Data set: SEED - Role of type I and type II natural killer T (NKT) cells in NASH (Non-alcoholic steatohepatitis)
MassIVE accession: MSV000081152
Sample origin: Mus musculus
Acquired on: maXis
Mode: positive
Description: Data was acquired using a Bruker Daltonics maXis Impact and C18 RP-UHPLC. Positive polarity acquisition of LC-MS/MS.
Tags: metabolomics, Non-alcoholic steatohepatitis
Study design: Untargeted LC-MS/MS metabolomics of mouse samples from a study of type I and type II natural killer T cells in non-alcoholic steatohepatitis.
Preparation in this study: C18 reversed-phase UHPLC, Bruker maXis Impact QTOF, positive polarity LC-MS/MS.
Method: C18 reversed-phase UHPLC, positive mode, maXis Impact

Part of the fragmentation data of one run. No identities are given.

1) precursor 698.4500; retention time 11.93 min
peaks = [(87.044,5),(90.978,8),(158.965,21),(226.952,100),(294.937,4),(362.926,16),(430.918,5),(669.447,5),(695.796,5),(698.452,87)]

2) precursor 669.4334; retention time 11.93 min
peaks = [(87.044,7),(90.976,11),(158.965,18),(226.952,50),(666.776,16),(667.103,16),(667.448,21),(669.433,100)]

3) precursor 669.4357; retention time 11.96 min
peaks = [(87.045,14),(90.977,8),(158.966,20),(226.953,67),(646.428,11),(666.770,19),(667.107,33),(667.444,26),(667.780,8),(669.430,100)]

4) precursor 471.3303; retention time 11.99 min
peaks = [(129.992,4),(132.987,5),(134.999,7),(469.393,4),(471.329,100)]

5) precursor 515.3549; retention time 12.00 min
peaks = [(90.977,13),(107.966,12),(158.965,12),(175.038,6),(175.954,4),(176.067,7),(226.954,12),(470.321,3),(513.333,5),(515.355,100)]

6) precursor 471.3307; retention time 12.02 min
peaks = [(469.321,5),(471.332,100)]

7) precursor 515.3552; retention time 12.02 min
peaks = [(90.978,14),(107.966,6),(158.966,21),(175.034,5),(176.066,6),(226.951,8),(243.944,6),(469.315,6),(513.357,4),(515.354,100)]

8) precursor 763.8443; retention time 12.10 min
peaks = [(87.044,19),(145.086,4),(158.964,7),(200.119,5),(203.130,7),(216.926,5),(226.952,20),(261.171,6),(417.256,6),(475.298,4),(707.464,6),(727.471,4),(727.982,4),(744.163,5),(744.491,5),(744.844,11),(745.176,24),(745.514,7),(745.857,9),(748.504,4),(748.837,4),(763.847,100)]

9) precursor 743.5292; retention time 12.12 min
peaks = [(117.091,38),(157.124,39),(175.133,77),(186.126,49),(226.953,100),(233.169,38),(351.229,65),(409.267,54),(438.286,49),(438.791,38),(447.298,39),(467.309,80),(496.331,67),(496.824,39),(505.329,45),(563.380,38),(621.428,59),(679.459,58),(725.503,65),(725.838,40),(737.501,67),(741.990,68)]

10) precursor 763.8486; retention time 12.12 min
peaks = [(87.044,23),(200.123,7),(203.129,12),(216.926,5),(226.952,17),(261.175,5),(417.246,7),(418.245,3),(452.787,3),(475.286,5),(727.458,4),(728.477,5),(733.488,4),(744.181,4),(744.501,5),(744.840,19),(745.172,20),(745.511,12),(745.854,5),(748.187,5),(748.518,3),(763.848,100)]

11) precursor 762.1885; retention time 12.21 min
peaks = [(81.033,12),(87.043,47),(115.075,13),(157.122,15),(158.966,30),(203.129,22),(216.921,27),(226.953,100),(352.898,17),(354.894,12),(362.927,12),(420.889,20),(707.458,12),(727.479,24),(744.486,16),(744.848,30),(745.182,13),(748.512,13),(759.496,11)]
